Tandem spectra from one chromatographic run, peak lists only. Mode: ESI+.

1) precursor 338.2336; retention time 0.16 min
59.062|100; 60.083|22; 60.065|17; 321.199|8; 149.023|7; 237.118|7; 296.193|5; 279.090|5; 205.085|5; 256.962|4; 280.094|4; 197.130|4; 296.956|4; 279.165|4; 153.087|4; 255.136|4; 195.076|4; 254.188|3

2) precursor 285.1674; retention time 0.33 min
153.054|100; 152.052|67; 142.082|27; 228.970|17; 155.026|17; 179.036|17; 136.926|16; 136.030|15; 177.038|15; 135.026|12; 184.090|11; 268.156|11; 201.113|10; 237.075|9; 229.095|8; 100.035|7; 134.057|7; 88.109|7; 188.997|6; 156.055|6; 156.074|6; 267.178|6

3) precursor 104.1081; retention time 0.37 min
104.105|100; 60.081|48; 58.066|31; 59.073|3

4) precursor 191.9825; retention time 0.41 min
191.982|100; 174.149|6; 150.973|2; 156.140|2; 98.095|1; 149.996|1; 144.069|1; 116.114|1; 174.016|1; 174.064|1; 69.074|1; 98.106|1; 174.057|1; 148.123|1; 134.017|1; 56.053|1

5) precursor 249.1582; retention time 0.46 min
249.157|100; 166.949|16; 150.975|2; 203.043|2; 232.123|1; 232.170|1; 136.938|1; 123.078|1

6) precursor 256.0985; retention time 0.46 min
163.074|100; 239.126|57; 256.098|43; 105.034|33; 181.959|7; 221.153|7; 197.019|7; 117.093|7; 59.049|7; 239.150|6; 154.980|5; 239.168|5; 221.120|5; 77.039|4; 195.976|4; 127.089|4; 112.897|3

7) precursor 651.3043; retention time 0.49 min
425.136|100; 265.130|50; 651.304|23

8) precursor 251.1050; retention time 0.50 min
251.107|100; 149.022|41; 135.079|12; 123.080|7; 233.155|6; 205.053|5; 59.051|4; 149.059|4; 177.057|4; 173.127|3; 135.116|3; 233.120|3; 121.105|3; 109.100|2; 191.036|2; 177.091|2; 177.132|2; 160.898|2; 69.002|2; 107.086|2; 105.070|2; 234.183|2

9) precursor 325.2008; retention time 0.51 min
325.197|100; 208.166|5; 226.183|3; 166.953|2; 308.263|2; 180.178|2; 308.248|2; 307.139|2; 279.167|2; 209.050|1; 88.111|1; 307.200|1; 242.043|1; 265.098|1; 243.197|1; 233.169|1; 139.030|1; 160.904|1; 79.053|1; 100.109|1; 308.158|1; 308.182|1

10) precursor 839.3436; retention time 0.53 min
453.166|100; 425.135|40; 839.339|14

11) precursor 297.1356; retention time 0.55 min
297.138|100; 133.065|90; 149.023|34; 150.027|34; 280.163|16; 279.123|12; 206.088|10; 279.234|9; 105.070|8; 205.086|5; 209.162|3; 279.152|3; 121.030|3

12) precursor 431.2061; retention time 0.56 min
297.132|100; 133.064|100; 279.122|19; 415.209|10; 151.076|5; 129.056|4; 135.079|4

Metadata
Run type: pooled QC
Method: positive mode QTOF lipidomics
Title: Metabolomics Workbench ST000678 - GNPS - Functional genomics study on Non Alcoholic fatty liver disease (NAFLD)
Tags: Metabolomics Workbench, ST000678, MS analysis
